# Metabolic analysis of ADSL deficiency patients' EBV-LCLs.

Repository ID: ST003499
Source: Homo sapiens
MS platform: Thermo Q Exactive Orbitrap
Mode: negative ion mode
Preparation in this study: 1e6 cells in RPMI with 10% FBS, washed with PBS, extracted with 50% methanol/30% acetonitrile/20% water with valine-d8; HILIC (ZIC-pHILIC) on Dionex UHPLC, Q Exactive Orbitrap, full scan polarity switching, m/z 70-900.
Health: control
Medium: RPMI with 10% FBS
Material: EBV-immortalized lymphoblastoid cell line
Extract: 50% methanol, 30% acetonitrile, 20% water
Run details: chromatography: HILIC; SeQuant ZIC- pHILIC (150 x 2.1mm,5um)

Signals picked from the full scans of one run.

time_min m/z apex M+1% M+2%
21.71 337.907 7.3e4 - -
21.73 84.009 7.9e5 - -
21.73 219.186 8.8e4 - -
21.81 114.056 2.9e5 - -
21.92 121.030 8.1e5 - -
21.94 219.187 9.7e4 - -
21.96 144.975 7.3e5 - -
22.04 84.009 7.9e5 - -
22.04 107.934 4.3e5 - -
22.04 125.900 2.0e5 - -
22.09 73.030 4.1e5 - -
22.09 219.164 9.9e4 - -
22.11 195.906 2.4e5 - -
22.11 272.884 1.3e5 - -
22.13 102.056 6.7e5 - -
22.13 114.056 3.4e5 - -
22.15 80.917 3.3e5 - -
22.17 121.030 8.0e5 - -
22.19 73.030 3.6e5 - -
22.21 118.918 6.7e4 - -
22.24 96.970 7.7e5 - -
22.24 144.975 7.3e5 - -
22.24 219.186 8.8e4 - -
22.30 90.971 8.0e5 - -
22.30 80.917 3.2e5 - -
22.30 95.980 2.5e5 - -
22.34 397.860 6.5e4 - -
22.41 144.975 7.1e5 - -
22.43 125.900 1.8e5 - -
22.45 84.009 8.1e5 - -
22.45 73.030 4.1e5 - -
22.45 364.874 7.1e4 - -
22.49 76.970 1.9e5 - -
22.53 96.970 6.4e5 - -
22.53 125.900 1.9e5 - -
22.55 73.030 3.7e5 - -
22.55 114.936 8.9e4 - -
22.57 90.971 7.5e5 - -
22.57 102.056 6.4e5 - -
22.57 311.892 8.0e4 - -
